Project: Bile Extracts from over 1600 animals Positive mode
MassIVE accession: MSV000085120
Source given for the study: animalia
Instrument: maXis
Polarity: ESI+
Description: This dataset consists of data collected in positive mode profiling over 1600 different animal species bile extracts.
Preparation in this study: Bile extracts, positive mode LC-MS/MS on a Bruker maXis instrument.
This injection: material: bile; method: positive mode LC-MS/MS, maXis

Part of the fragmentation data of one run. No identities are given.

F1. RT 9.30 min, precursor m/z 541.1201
++++, above 70% of base peak: 541.118. +, below 10%: 299.060.

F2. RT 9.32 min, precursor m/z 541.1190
++++, above 70% of base peak: 541.118.

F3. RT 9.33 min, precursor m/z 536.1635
++++, above 70% of base peak: 299.060. +++, 30-70%: 167.053. ++, 10-30%: 239.097	264.264	281.050	300.061	301.059	344.975	359.027	415.034. +, below 10%: 149.043	168.056	223.062	225.044	240.093	283.030	345.971	346.979.

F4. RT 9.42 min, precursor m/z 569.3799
++++, above 70% of base peak: 226.952. +++, 30-70%: 158.964. ++, 10-30%: 457.257	569.382. +, below 10%: 164.915	200.933	231.003	294.941	311.294	525.421.

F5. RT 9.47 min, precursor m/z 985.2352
++++, above 70% of base peak: 985.243. ++, 10-30%: 226.954	239.097	241.088	299.065	725.545. +, below 10%: 146.976	167.056	216.925	221.077	225.042	240.073	355.077	359.024	430.100	431.077	666.478	782.556.

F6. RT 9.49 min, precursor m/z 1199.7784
++++, above 70% of base peak: 1199.776. +, below 10%: 141.074	590.801	725.560	794.602	1197.764.

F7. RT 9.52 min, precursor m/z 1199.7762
++++, above 70% of base peak: 1199.775. +, below 10%: 216.917	226.946	270.975	362.931	411.962	420.872	539.392	725.548	726.561	795.637	897.421	1197.746.

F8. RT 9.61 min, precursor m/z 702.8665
++++, above 70% of base peak: 184.072. +++, 30-70%: 226.951. ++, 10-30%: 158.965. +, below 10%: 184.021	185.078	226.901	294.942	645.363	646.367	700.212	701.208.

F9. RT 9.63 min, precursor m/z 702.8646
++++, above 70% of base peak: 184.073. +++, 30-70%: 226.951. ++, 10-30%: 158.965. +, below 10%: 185.080	200.944	294.943	362.925.

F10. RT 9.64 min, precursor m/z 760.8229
++++, above 70% of base peak: 184.073	226.952. +++, 30-70%: 216.925. ++, 10-30%: 158.962	200.952	218.918	294.938	299.069	352.890. +, below 10%: 134.993	185.071	227.962	264.248	265.280	285.005	300.054	354.901	355.071.

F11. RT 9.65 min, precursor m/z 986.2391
++++, above 70% of base peak: 986.234. ++, 10-30%: 158.961	200.950	226.949. +, below 10%: 146.980	167.058	216.916	228.958	239.095	270.975	299.062	360.032	362.923	420.868	429.086	430.922	725.560	778.632.

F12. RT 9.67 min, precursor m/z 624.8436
++++, above 70% of base peak: 622.027. +++, 30-70%: 226.950. ++, 10-30%: 158.965	200.948	216.918	218.918	540.006	623.021. +, below 10%: 162.058	216.888	245.931	329.978	351.960	413.974	477.990	541.020	558.026	621.782.

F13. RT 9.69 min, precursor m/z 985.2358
++++, above 70% of base peak: 985.241. ++, 10-30%: 216.921	226.952	239.099	299.056	301.062	355.069. +, below 10%: 158.963	167.053	200.957	225.051	241.086	356.063	357.070	359.025	362.922	429.088	430.917.

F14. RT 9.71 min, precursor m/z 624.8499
++++, above 70% of base peak: 622.023. +++, 30-70%: 226.950. ++, 10-30%: 158.961	216.924	218.916	331.960	540.004	623.033. +, below 10%: 134.999	200.954	216.866	228.962	415.972	455.980	477.992	558.030	621.894	622.929.

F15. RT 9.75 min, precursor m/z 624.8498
++++, above 70% of base peak: 622.026. +++, 30-70%: 216.925	226.950. ++, 10-30%: 158.962	200.944	218.922	477.985	540.000	621.924	623.029. +, below 10%: 200.966	218.899	227.937	329.950	331.944	393.981	456.000	622.932.

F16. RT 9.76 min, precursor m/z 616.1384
++++, above 70% of base peak: 616.138. +, below 10%: 167.054	169.055	239.093	240.095	241.093	242.089	287.005	288.007	299.058	300.060	301.060	302.059	355.068	356.066	357.064	358.068	359.062.

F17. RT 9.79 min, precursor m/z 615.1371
++++, above 70% of base peak: 615.137. +, below 10%: 167.055	169.052	239.094	240.094	241.093	285.006	286.005	287.006	299.061	300.062	301.058	355.066	356.068	357.064	358.064	417.031	420.994.

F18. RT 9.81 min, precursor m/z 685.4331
++++, above 70% of base peak: 685.434. +, below 10%: 615.140.

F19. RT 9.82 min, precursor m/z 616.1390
++++, above 70% of base peak: 616.138. +, below 10%: 167.053	169.052	239.093	240.098	241.093	285.008	286.007	287.004	300.068	301.059	302.056	355.067	356.067	357.068	358.061	420.992	421.998.

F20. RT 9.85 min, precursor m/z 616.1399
++++, above 70% of base peak: 616.139. ++, 10-30%: 357.072. +, below 10%: 167.055	216.924	239.094	240.091	241.090	285.014	287.008	299.056	300.059	301.057	302.061	356.067	358.065	359.063	375.072	420.997.

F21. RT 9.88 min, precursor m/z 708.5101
++++, above 70% of base peak: 495.264	551.326. +++, 30-70%: 552.331	607.387	663.456. ++, 10-30%: 184.072	185.081	200.953	226.948	439.202	496.240	496.276	552.286	607.308	608.374	639.477	640.461	664.446.

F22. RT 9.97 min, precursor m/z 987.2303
++++, above 70% of base peak: 985.241	987.232. +++, 30-70%: 226.953. ++, 10-30%: 158.963	216.923	218.920	352.887	685.434	848.663	850.695	985.094. +, below 10%: 200.952	270.976	362.910	675.011	725.520	849.698	850.651.

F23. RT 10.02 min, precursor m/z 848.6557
++++, above 70% of base peak: 848.657. ++, 10-30%: 226.950. +, below 10%: 146.977	158.938	158.972	200.950	216.895	216.925	226.904	234.890	329.250	336.932	362.910	430.923	464.913	542.467	599.499	782.559.

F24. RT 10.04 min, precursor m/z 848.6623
++++, above 70% of base peak: 848.661. +, below 10%: 135.007	146.982	158.966	185.117	200.945	218.922	226.948	243.946	268.935	362.916	422.890	436.878	438.948	544.279	598.785	723.481	782.568.

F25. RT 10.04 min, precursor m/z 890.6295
++++, above 70% of base peak: 822.646. +++, 30-70%: 226.951	823.639. ++, 10-30%: 158.958	824.657. +, below 10%: 135.001	200.952	216.924	270.980	685.457	694.506	753.575	822.433	824.586	825.671	844.644.

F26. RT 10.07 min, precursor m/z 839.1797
++++, above 70% of base peak: 839.182. +++, 30-70%: 226.953. ++, 10-30%: 362.926. +, below 10%: 158.963	200.916	200.958	216.922	227.949	284.984	294.937	299.049	301.050	355.053	356.076	357.067	358.073	360.042	430.910.

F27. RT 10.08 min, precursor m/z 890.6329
++++, above 70% of base peak: 822.651. +++, 30-70%: 823.660. ++, 10-30%: 226.950. +, below 10%: 158.964	270.971	352.904	430.923	822.503	823.462	824.632	824.670.

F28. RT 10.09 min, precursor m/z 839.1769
++++, above 70% of base peak: 839.179. +++, 30-70%: 226.951. +, below 10%: 158.957	184.082	224.068	225.033	285.012	294.937	299.068	300.067	355.065	356.074	357.065	359.030	362.923	373.085	430.914	566.881.

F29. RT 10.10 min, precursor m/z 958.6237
++++, above 70% of base peak: 822.654. +++, 30-70%: 226.951	823.649. ++, 10-30%: 158.967	824.645. +, below 10%: 218.905	243.945	262.143	270.972	328.941	336.933	410.853	420.857	570.490	624.839	822.405	823.478	823.558.

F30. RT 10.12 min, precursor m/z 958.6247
++++, above 70% of base peak: 822.643. +++, 30-70%: 226.949	823.651. ++, 10-30%: 824.638. +, below 10%: 158.964	184.905	216.923	299.184	380.942	410.858	412.853	430.913	694.508	716.454	755.588	822.519	823.479	825.658.

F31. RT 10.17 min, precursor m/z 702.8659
++++, above 70% of base peak: 184.072	226.950. ++, 10-30%: 158.962. +, below 10%: 158.930	227.950	228.950	294.931	362.919	632.548.

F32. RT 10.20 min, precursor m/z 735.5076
++++, above 70% of base peak: 667.519. +++, 30-70%: 668.523. ++, 10-30%: 184.072	226.949. +, below 10%: 158.968	329.241	667.337	667.375	669.510.

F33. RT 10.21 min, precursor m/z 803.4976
++++, above 70% of base peak: 667.523. +++, 30-70%: 668.528. ++, 10-30%: 226.951	264.263	669.531. +, below 10%: 158.964	200.953	252.261	265.274	270.971	667.416.

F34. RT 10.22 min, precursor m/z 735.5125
++++, above 70% of base peak: 667.520. +++, 30-70%: 668.530. ++, 10-30%: 669.530. +, below 10%: 158.958	184.076	200.950	226.953	329.239	668.384.

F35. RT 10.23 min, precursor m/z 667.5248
++++, above 70% of base peak: 667.522. +++, 30-70%: 311.294. ++, 10-30%: 200.948	226.948. +, below 10%: 135.001	158.959	226.901	258.996	312.300	339.327	394.894	665.537.

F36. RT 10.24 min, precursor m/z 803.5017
++++, above 70% of base peak: 667.522. +++, 30-70%: 668.527. ++, 10-30%: 226.949	669.527. +, below 10%: 158.961	200.953	264.267	667.342	668.400.

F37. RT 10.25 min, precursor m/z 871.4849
++++, above 70% of base peak: 158.965	226.945. +++, 30-70%: 806.633. ++, 10-30%: 135.003	200.950	667.525	668.523	807.639. +, below 10%: 159.968	266.926	270.970	294.938	326.889	329.223	336.915	362.919	430.924	667.436.

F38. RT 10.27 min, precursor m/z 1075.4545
++++, above 70% of base peak: 226.950. ++, 10-30%: 158.959	294.931	362.916. +, below 10%: 227.948	228.958	270.962	296.005	430.898	463.893	541.127	566.883	806.645.

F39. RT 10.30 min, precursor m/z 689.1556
++++, above 70% of base peak: 689.154. +, below 10%: 167.054	225.042	239.092	240.090	241.091	299.060	301.057	355.066	356.066	357.059	359.026	360.027	361.021	362.022	429.085	430.088	431.085.

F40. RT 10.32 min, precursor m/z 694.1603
++++, above 70% of base peak: 691.156. +++, 30-70%: 692.153. +, below 10%: 158.960	216.922	226.949	690.155	694.159.

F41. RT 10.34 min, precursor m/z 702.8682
++++, above 70% of base peak: 184.071	226.950. ++, 10-30%: 158.964. +, below 10%: 134.996	200.952	227.954	294.930	362.927.

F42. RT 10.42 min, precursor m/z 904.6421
++++, above 70% of base peak: 226.950	836.660. +++, 30-70%: 362.922	837.665. ++, 10-30%: 158.962	216.920	294.937	430.908	836.580	838.671. +, below 10%: 218.910	243.945	270.980	498.840	498.899	833.637	833.696	838.584.

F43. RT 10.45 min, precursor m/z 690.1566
++++, above 70% of base peak: 690.159. +++, 30-70%: 216.921	226.949	319.225. ++, 10-30%: 167.060	240.095	352.894	357.074	360.034	361.021	687.568	688.576. +, below 10%: 158.963	239.097	319.172	362.006	362.043	687.453.

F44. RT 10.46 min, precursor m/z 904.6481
++++, above 70% of base peak: 226.950	836.658. +++, 30-70%: 837.664. ++, 10-30%: 362.926	430.915	836.531	838.628	838.672. +, below 10%: 158.961	200.956	216.917	226.896	294.944	404.926	498.911	837.392	838.554	858.640.

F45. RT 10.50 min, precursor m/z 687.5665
++++, above 70% of base peak: 319.227. +++, 30-70%: 359.027	685.435	687.564. ++, 10-30%: 167.052	225.039	226.952	227.039	227.956	239.096	301.215	320.224	355.068	356.076	358.997	360.025	418.997	617.521.

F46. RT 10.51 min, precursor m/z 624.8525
++++, above 70% of base peak: 622.021. +++, 30-70%: 216.921	226.950	540.001. ++, 10-30%: 158.962	200.957	226.922	558.015	621.899	623.024. +, below 10%: 285.941	331.957	415.959	455.992	475.999	477.978	478.002	623.328.

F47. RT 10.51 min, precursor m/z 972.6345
++++, above 70% of base peak: 226.948	836.655. +++, 30-70%: 362.930	837.654. ++, 10-30%: 158.961	294.938	363.919	430.914	498.919	634.879	836.567	838.594	838.646. +, below 10%: 227.962	270.977	430.860	498.875	566.894.

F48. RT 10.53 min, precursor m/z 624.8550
++++, above 70% of base peak: 622.026. +++, 30-70%: 226.952. ++, 10-30%: 158.964	216.924	539.988. +, below 10%: 218.913	264.259	289.944	291.947	352.895	415.968	456.019	475.981	477.977	558.022	622.967	623.007	623.042.

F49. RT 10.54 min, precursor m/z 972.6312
++++, above 70% of base peak: 836.662. +++, 30-70%: 226.950	362.924	430.915	837.667. ++, 10-30%: 158.967	200.951	216.920	294.938. +, below 10%: 404.914	431.915	498.904	566.893	634.858	833.645	836.518	837.553	838.667.

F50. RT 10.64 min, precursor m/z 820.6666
++++, above 70% of base peak: 820.662. ++, 10-30%: 158.962	226.948. +, below 10%: 216.921	243.929	270.977	319.220	327.224	347.005	362.921	420.874	488.846	681.577	685.438	687.526	687.568	688.571	695.457.

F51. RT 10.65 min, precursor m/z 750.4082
++++, above 70% of base peak: 709.380. +++, 30-70%: 710.384	711.378. ++, 10-30%: 226.950	712.390. +, below 10%: 135.001	158.967	200.945	216.913	218.919	270.972	544.268	616.568	709.263	710.262	711.282.

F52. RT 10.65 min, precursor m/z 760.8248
++++, above 70% of base peak: 226.951. +++, 30-70%: 184.073	216.924. ++, 10-30%: 158.967	200.949	218.919	270.980	284.898	294.936	352.898	362.929	695.559. +, below 10%: 226.909	352.872	354.905	420.868	695.472	696.544.

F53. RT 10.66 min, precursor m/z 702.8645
++++, above 70% of base peak: 226.950. +++, 30-70%: 184.072. ++, 10-30%: 158.961. +, below 10%: 294.936	362.926.

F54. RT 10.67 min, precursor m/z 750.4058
++++, above 70% of base peak: 709.382. +++, 30-70%: 710.387	711.381. ++, 10-30%: 226.952	712.386. +, below 10%: 158.963	200.953	216.926	270.968	544.280	616.566	709.206	710.279	711.265	713.370.

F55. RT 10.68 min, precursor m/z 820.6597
++++, above 70% of base peak: 820.664. +++, 30-70%: 226.952. ++, 10-30%: 158.953	216.936	270.974	319.226	687.558. +, below 10%: 175.039	200.953	218.922	294.940	352.904	354.965	681.244	686.650	755.604.

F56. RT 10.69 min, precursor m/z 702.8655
++++, above 70% of base peak: 226.951. +++, 30-70%: 184.070. ++, 10-30%: 158.963. +, below 10%: 185.069	227.956	294.932	362.921	430.904.

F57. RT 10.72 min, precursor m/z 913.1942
++++, above 70% of base peak: 913.202. ++, 10-30%: 226.953. +, below 10%: 158.956	200.952	216.916	223.069	226.912	299.065	300.999	311.919	355.037	355.067	356.060	356.076	357.062	362.931	372.094	430.915.

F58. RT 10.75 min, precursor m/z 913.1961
++++, above 70% of base peak: 913.199. ++, 10-30%: 226.951. +, below 10%: 158.963	200.949	216.922	270.968	287.012	298.033	299.058	303.001	336.929	355.062	356.067	357.056	358.061	359.027	362.923	380.947.

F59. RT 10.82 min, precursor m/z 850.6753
++++, above 70% of base peak: 850.675. ++, 10-30%: 226.952. +, below 10%: 135.006	146.981	158.963	184.064	200.952	216.922	218.912	226.906	354.905	362.919	371.143	378.899	380.954	399.020	781.571	784.438.

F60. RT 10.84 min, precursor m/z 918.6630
++++, above 70% of base peak: 850.680. +++, 30-70%: 226.952	851.684. ++, 10-30%: 850.537	850.583	852.692	915.204. +, below 10%: 158.963	200.954	270.969	294.936	362.922	430.923	666.507	726.517	872.631	872.695	916.201.

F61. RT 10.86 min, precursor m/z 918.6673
++++, above 70% of base peak: 850.676. +++, 30-70%: 226.951	851.678. ++, 10-30%: 850.543	851.572	852.682	916.171. +, below 10%: 158.961	270.972	352.894	362.925	378.913	725.554	782.566	783.571	851.526	853.689	915.194.

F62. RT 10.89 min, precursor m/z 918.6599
++++, above 70% of base peak: 850.671. +++, 30-70%: 851.675. ++, 10-30%: 158.963	226.952	852.706. +, below 10%: 146.978	270.973	294.939	310.999	362.927	379.884	850.308	850.483	853.685	872.665	873.660	914.198	915.204.

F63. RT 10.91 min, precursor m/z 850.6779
++++, above 70% of base peak: 850.677. +, below 10%: 135.001	136.008	158.966	226.953	243.938	270.989	362.926	420.886	441.867	484.338	547.177	780.551	783.572.

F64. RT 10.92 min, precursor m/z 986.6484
++++, above 70% of base peak: 850.675. +++, 30-70%: 851.682. ++, 10-30%: 226.946	852.679. +, below 10%: 158.962	176.065	227.951	294.941	362.937	430.874	430.909	782.564	851.530	853.692	854.570.

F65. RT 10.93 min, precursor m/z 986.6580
++++, above 70% of base peak: 850.671. +++, 30-70%: 851.679. ++, 10-30%: 158.960	226.950	852.666. +, below 10%: 216.918	294.941	336.927	430.864	430.916	782.591	851.530.

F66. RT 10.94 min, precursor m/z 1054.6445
++++, above 70% of base peak: 226.949	850.677. ++, 10-30%: 362.928	850.572	851.663	852.693	872.656. +, below 10%: 134.988	158.958	225.033	226.907	294.955	378.922	430.895	850.447	852.647	873.593	873.647.

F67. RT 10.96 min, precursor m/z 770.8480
++++, above 70% of base peak: 226.950. ++, 10-30%: 158.962	362.923. +, below 10%: 227.959	294.934	430.909.

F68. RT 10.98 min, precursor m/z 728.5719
++++, above 70% of base peak: 660.592. +++, 30-70%: 661.578. ++, 10-30%: 158.964	184.072	226.949	542.452	542.499	662.601	666.477	685.430	686.437. +, below 10%: 135.003	146.980	216.925	460.864	543.474	660.456	726.553.

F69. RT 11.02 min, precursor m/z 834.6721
++++, above 70% of base peak: 226.950. +++, 30-70%: 834.680. ++, 10-30%: 158.960	362.923	430.914. +, below 10%: 134.998	200.951	226.854	264.278	270.983	292.955	294.937	327.887	498.893	649.489.

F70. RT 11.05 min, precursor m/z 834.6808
++++, above 70% of base peak: 226.950	834.675. +++, 30-70%: 362.925. ++, 10-30%: 158.964	294.939	430.906. +, below 10%: 200.963	218.914	226.898	243.938	270.971	356.021	409.074	498.863	498.901	764.190	773.498	832.571.

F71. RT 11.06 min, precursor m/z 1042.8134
++++, above 70% of base peak: 226.951. +++, 30-70%: 362.921	430.918. ++, 10-30%: 158.962	294.898	294.935	362.886	498.879	566.890	634.891	834.680	835.695	851.689. +, below 10%: 270.970	336.936	702.825	837.690	850.697.

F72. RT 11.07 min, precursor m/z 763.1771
++++, above 70% of base peak: 763.180. ++, 10-30%: 216.921	226.951	239.097	299.061	301.056	361.023. +, below 10%: 158.960	167.053	184.071	218.921	225.047	300.061	356.063	359.032	360.029	417.024	430.090.

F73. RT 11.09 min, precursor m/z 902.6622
++++, above 70% of base peak: 226.950. +++, 30-70%: 362.925	430.910	834.679. ++, 10-30%: 158.962	270.977	294.946	498.891	834.603	835.671	836.658. +, below 10%: 294.915	354.895	422.838	763.181	764.197	765.190	835.590.

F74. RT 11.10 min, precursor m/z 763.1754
++++, above 70% of base peak: 763.175. ++, 10-30%: 299.061. +, below 10%: 167.052	168.056	184.076	216.925	225.040	226.951	239.091	240.091	300.059	301.058	356.074	359.026	360.020	361.022	416.037	417.032.
